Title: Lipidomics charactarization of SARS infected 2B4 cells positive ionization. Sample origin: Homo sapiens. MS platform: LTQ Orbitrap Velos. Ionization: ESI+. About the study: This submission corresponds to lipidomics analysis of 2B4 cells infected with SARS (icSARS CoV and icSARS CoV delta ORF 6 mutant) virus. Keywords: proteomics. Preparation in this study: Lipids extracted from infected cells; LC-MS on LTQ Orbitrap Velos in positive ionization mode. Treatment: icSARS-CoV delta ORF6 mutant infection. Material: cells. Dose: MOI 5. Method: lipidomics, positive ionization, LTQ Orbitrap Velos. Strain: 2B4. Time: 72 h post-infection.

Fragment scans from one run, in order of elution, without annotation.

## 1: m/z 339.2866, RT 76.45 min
mz:265.204 int:100, mz:247.256 int:56, mz:321.307 int:55, mz:322.312 int:50, mz:121.091 int:22, mz:135.125 int:20, mz:163.207 int:15, mz:149.188 int:14, mz:151.061 int:13, mz:137.091 int:11, mz:283.252 int:10, mz:125.142 int:9, mz:111.087 int:8, mz:241.230 int:8, mz:123.148 int:8, mz:177.199 int:7, mz:167.168 int:7, mz:266.298 int:7

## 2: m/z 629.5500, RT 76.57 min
mz:341.253 int:100, mz:342.331 int:39, mz:345.243 int:30, mz:343.264 int:22, mz:289.207 int:10, mz:271.200 int:9, mz:611.566 int:5, mz:267.213 int:4, mz:203.068 int:4, mz:555.598 int:4, mz:189.114 int:4, mz:175.116 int:4, mz:163.158 int:3, mz:612.505 int:3, mz:173.109 int:3, mz:346.239 int:3, mz:215.230 int:3, mz:205.193 int:3

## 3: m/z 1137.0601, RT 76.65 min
mz:863.842 int:100, mz:862.841 int:63, mz:835.864 int:31, mz:834.833 int:25, mz:861.839 int:9, mz:833.871 int:5, mz:836.708 int:2

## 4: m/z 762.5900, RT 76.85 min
mz:184.046 int:100, mz:184.988 int:21, mz:577.582 int:17, mz:186.002 int:11, mz:621.549 int:4, mz:744.659 int:4, mz:378.405 int:3, mz:385.369 int:3, mz:476.320 int:2, mz:745.744 int:2

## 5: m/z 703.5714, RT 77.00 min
mz:184.036 int:100, mz:685.689 int:25, mz:365.322 int:17, mz:364.309 int:16, mz:340.275 int:5, mz:339.306 int:4, mz:393.475 int:3, mz:391.441 int:3, mz:643.639 int:2, mz:605.631 int:2, mz:184.895 int:2

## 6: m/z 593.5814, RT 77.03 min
mz:585.056 int:100, mz:309.286 int:43, mz:281.243 int:36, mz:576.469 int:24, mz:577.253 int:18, mz:575.442 int:16, mz:169.181 int:15, mz:291.300 int:13, mz:211.265 int:12, mz:478.261 int:11, mz:325.344 int:9, mz:361.846 int:8, mz:405.768 int:8, mz:533.686 int:8, mz:141.120 int:7, mz:353.337 int:7, mz:453.375 int:6, mz:583.310 int:6

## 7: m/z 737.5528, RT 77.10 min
mz:263.233 int:100, mz:663.522 int:41, mz:184.051 int:25, mz:719.916 int:24, mz:695.540 int:22, mz:591.639 int:21, mz:611.450 int:20, mz:720.856 int:18, mz:481.888 int:16, mz:601.623 int:15, mz:625.517 int:14, mz:613.639 int:13, mz:702.414 int:12, mz:617.772 int:11, mz:210.923 int:11, mz:729.262 int:11, mz:457.378 int:10, mz:609.163 int:10

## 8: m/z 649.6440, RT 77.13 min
mz:393.402 int:100, mz:631.797 int:67, mz:375.380 int:60, mz:239.172 int:46, mz:337.392 int:39, mz:297.298 int:36, mz:183.171 int:33, mz:632.589 int:30, mz:169.158 int:25, mz:253.265 int:25, mz:593.286 int:24, mz:225.180 int:23, mz:197.236 int:22, mz:211.141 int:20, mz:141.093 int:18, mz:339.281 int:16, mz:127.170 int:16, mz:281.298 int:16

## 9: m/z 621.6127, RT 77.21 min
mz:337.327 int:100, mz:281.331 int:50, mz:183.223 int:45, mz:604.527 int:38, mz:309.320 int:38, mz:319.378 int:35, mz:603.646 int:33, mz:155.115 int:32, mz:353.338 int:28, mz:365.283 int:28, mz:169.157 int:22, mz:585.756 int:19, mz:127.030 int:19, mz:495.301 int:19, mz:565.252 int:16, mz:383.292 int:16, mz:139.148 int:15, mz:481.660 int:14

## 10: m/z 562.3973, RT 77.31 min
mz:544.452 int:100, mz:545.345 int:63, mz:553.676 int:32, mz:279.287 int:20, mz:535.100 int:20, mz:280.254 int:18, mz:436.751 int:17, mz:520.428 int:17, mz:370.344 int:17, mz:492.499 int:15, mz:555.540 int:15, mz:406.665 int:15, mz:459.438 int:14, mz:488.709 int:12, mz:506.474 int:12, mz:426.907 int:11, mz:320.322 int:11, mz:456.299 int:11

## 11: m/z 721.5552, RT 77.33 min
mz:595.487 int:100, mz:184.058 int:96, mz:606.430 int:56, mz:704.513 int:51, mz:703.405 int:31, mz:661.418 int:24, mz:597.542 int:21, mz:185.049 int:15, mz:623.619 int:13, mz:605.556 int:12, mz:455.444 int:9, mz:343.336 int:6, mz:475.323 int:6, mz:581.455 int:6, mz:712.493 int:6, mz:580.683 int:5, mz:596.375 int:5, mz:483.406 int:5

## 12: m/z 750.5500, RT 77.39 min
mz:364.242 int:100, mz:390.315 int:65, mz:387.360 int:57, mz:732.673 int:41, mz:392.292 int:31, mz:361.347 int:17, mz:609.634 int:9, mz:366.332 int:9, mz:365.348 int:9, mz:707.497 int:7, mz:733.606 int:6, mz:663.384 int:5, mz:626.647 int:4, mz:359.209 int:4, mz:689.490 int:3, mz:386.314 int:3, mz:292.318 int:3, mz:566.020 int:2

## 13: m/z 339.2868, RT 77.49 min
mz:265.214 int:100, mz:322.319 int:68, mz:247.206 int:50, mz:321.269 int:47, mz:135.076 int:32, mz:303.290 int:22, mz:121.029 int:22, mz:149.119 int:19, mz:304.310 int:15, mz:95.073 int:15, mz:163.131 int:14, mz:177.220 int:13, mz:165.098 int:13, mz:283.245 int:12, mz:123.140 int:11, mz:137.092 int:10, mz:266.263 int:9, mz:181.185 int:9

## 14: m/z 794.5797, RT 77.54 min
mz:653.575 int:100, mz:183.971 int:87, mz:523.539 int:83, mz:549.567 int:52, mz:521.522 int:49, mz:735.659 int:49, mz:777.577 int:26, mz:535.592 int:24, mz:537.597 int:20, mz:495.545 int:16, mz:459.269 int:16, mz:551.557 int:15, mz:614.725 int:15, mz:776.720 int:14, mz:457.382 int:13, mz:632.661 int:7, mz:464.323 int:7, mz:509.520 int:7

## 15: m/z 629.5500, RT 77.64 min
mz:341.285 int:100, mz:342.296 int:39, mz:343.365 int:25, mz:345.286 int:20, mz:271.293 int:10, mz:289.217 int:7, mz:267.313 int:6, mz:573.605 int:4, mz:327.280 int:3, mz:175.147 int:3, mz:555.645 int:3, mz:163.148 int:3, mz:611.318 int:3, mz:612.508 int:3, mz:346.364 int:2, mz:205.161 int:2, mz:201.163 int:2, mz:189.071 int:2

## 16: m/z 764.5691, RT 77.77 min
mz:623.550 int:100, mz:184.146 int:24, mz:378.393 int:21, mz:746.722 int:17, mz:493.510 int:14, mz:579.668 int:13, mz:521.584 int:12, mz:186.144 int:12, mz:721.601 int:10, mz:705.566 int:9, mz:185.029 int:7, mz:387.278 int:7, mz:747.573 int:7, mz:720.953 int:7, mz:404.463 int:6, mz:704.568 int:5, mz:580.692 int:4, mz:722.596 int:4

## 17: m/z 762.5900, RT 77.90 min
mz:184.014 int:100, mz:185.032 int:30, mz:577.637 int:21, mz:621.510 int:9, mz:186.037 int:7, mz:744.525 int:7, mz:627.695 int:4, mz:703.562 int:3, mz:603.760 int:3, mz:745.816 int:3, mz:432.927 int:3, mz:538.239 int:2, mz:681.513 int:2, mz:704.800 int:2, mz:506.927 int:2

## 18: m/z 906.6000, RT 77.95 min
mz:646.672 int:100, mz:605.496 int:92, mz:770.746 int:61, mz:604.430 int:60, mz:579.550 int:59, mz:577.604 int:58, mz:821.726 int:49, mz:633.562 int:47, mz:578.626 int:46, mz:782.628 int:40, mz:287.180 int:34, mz:761.645 int:34, mz:888.751 int:31, mz:889.616 int:30, mz:870.684 int:29, mz:606.654 int:29, mz:724.609 int:28, mz:300.100 int:24

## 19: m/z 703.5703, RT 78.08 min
mz:184.023 int:100, mz:685.636 int:18, mz:365.349 int:13, mz:364.331 int:12, mz:339.383 int:3, mz:340.308 int:3

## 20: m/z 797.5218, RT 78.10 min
mz:459.230 int:100, mz:663.453 int:32, mz:779.533 int:18, mz:524.510 int:10, mz:738.608 int:6, mz:656.664 int:6, mz:441.166 int:5, mz:523.573 int:5, mz:184.078 int:5, mz:538.540 int:4, mz:460.134 int:4, mz:339.279 int:4, mz:780.433 int:4, mz:737.633 int:3, mz:552.668 int:3, mz:551.755 int:3

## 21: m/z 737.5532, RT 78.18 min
mz:263.319 int:100, mz:737.563 int:60, mz:591.600 int:32, mz:663.533 int:31, mz:649.424 int:11, mz:611.428 int:11, mz:597.845 int:11, mz:397.408 int:10, mz:613.672 int:10, mz:677.496 int:9, mz:713.201 int:9, mz:701.917 int:8, mz:681.555 int:8, mz:253.034 int:8, mz:265.271 int:8, mz:583.546 int:8, mz:676.730 int:7, mz:184.091 int:7

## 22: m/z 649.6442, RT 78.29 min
mz:632.710 int:100, mz:631.717 int:81, mz:325.289 int:67, mz:309.281 int:51, mz:225.245 int:40, mz:619.691 int:39, mz:640.457 int:38, mz:593.400 int:35, mz:633.503 int:33, mz:393.346 int:33, mz:183.063 int:30, mz:347.403 int:27, mz:519.330 int:26, mz:267.187 int:25, mz:631.051 int:24, mz:197.139 int:20, mz:514.977 int:20, mz:391.466 int:19

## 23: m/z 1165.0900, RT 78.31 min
mz:863.873 int:100, mz:891.896 int:94, mz:890.909 int:65, mz:862.887 int:48, mz:862.027 int:14, mz:889.875 int:7, mz:892.511 int:4, mz:864.849 int:2

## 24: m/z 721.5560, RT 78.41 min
mz:184.025 int:100, mz:606.439 int:70, mz:595.428 int:66, mz:185.084 int:29, mz:704.551 int:21, mz:661.521 int:19, mz:597.590 int:14, mz:580.626 int:7, mz:703.623 int:7, mz:469.284 int:6, mz:665.670 int:5, mz:664.267 int:4, mz:651.417 int:4, mz:647.363 int:4, mz:592.464 int:3, mz:581.714 int:3, mz:483.480 int:3, mz:596.590 int:3

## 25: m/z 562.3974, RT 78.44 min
mz:544.633 int:100, mz:545.410 int:52, mz:303.367 int:27, mz:527.686 int:20, mz:548.140 int:20, mz:547.153 int:18, mz:502.418 int:18, mz:273.235 int:18, mz:221.283 int:16, mz:318.283 int:16, mz:156.130 int:15, mz:371.207 int:15, mz:280.246 int:14, mz:521.448 int:13, mz:176.080 int:12, mz:182.983 int:12, mz:463.213 int:12, mz:326.299 int:11

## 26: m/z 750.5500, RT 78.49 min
mz:364.221 int:100, mz:390.252 int:60, mz:732.550 int:37, mz:387.277 int:36, mz:392.329 int:18, mz:609.574 int:14, mz:361.352 int:13, mz:359.321 int:9, mz:707.581 int:7, mz:365.244 int:7, mz:479.497 int:6, mz:733.503 int:4, mz:626.599 int:4, mz:184.079 int:3, mz:366.333 int:3, mz:551.539 int:3, mz:510.466 int:3, mz:715.730 int:2

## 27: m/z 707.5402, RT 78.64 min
mz:184.034 int:100, mz:184.999 int:17, mz:581.487 int:12, mz:561.565 int:9, mz:689.559 int:7, mz:609.719 int:7, mz:592.484 int:4, mz:186.084 int:4, mz:583.556 int:4, mz:647.296 int:3, mz:566.652 int:3, mz:217.123 int:3, mz:576.702 int:3, mz:322.093 int:3, mz:470.377 int:3, mz:611.615 int:3, mz:555.416 int:2, mz:606.587 int:2

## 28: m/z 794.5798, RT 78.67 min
mz:523.519 int:100, mz:184.130 int:97, mz:653.621 int:92, mz:521.497 int:58, mz:735.614 int:45, mz:549.627 int:33, mz:457.340 int:30, mz:551.575 int:25, mz:777.639 int:23, mz:537.722 int:22, mz:495.508 int:17, mz:535.644 int:14, mz:459.329 int:14, mz:776.716 int:13, mz:751.601 int:11, mz:577.520 int:8, mz:199.077 int:6, mz:464.395 int:6

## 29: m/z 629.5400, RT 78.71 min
mz:341.293 int:100, mz:342.317 int:42, mz:345.261 int:22, mz:343.282 int:22, mz:271.220 int:10, mz:289.274 int:8, mz:267.260 int:7, mz:555.650 int:4, mz:612.578 int:4, mz:611.449 int:4, mz:163.095 int:4, mz:201.172 int:3, mz:346.403 int:3, mz:145.182 int:3, mz:203.228 int:3, mz:171.148 int:3, mz:573.561 int:3, mz:175.144 int:2

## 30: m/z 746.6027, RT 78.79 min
mz:184.015 int:100, mz:605.571 int:78, mz:703.529 int:12, mz:729.582 int:3, mz:704.489 int:3, mz:728.899 int:2, mz:184.890 int:2
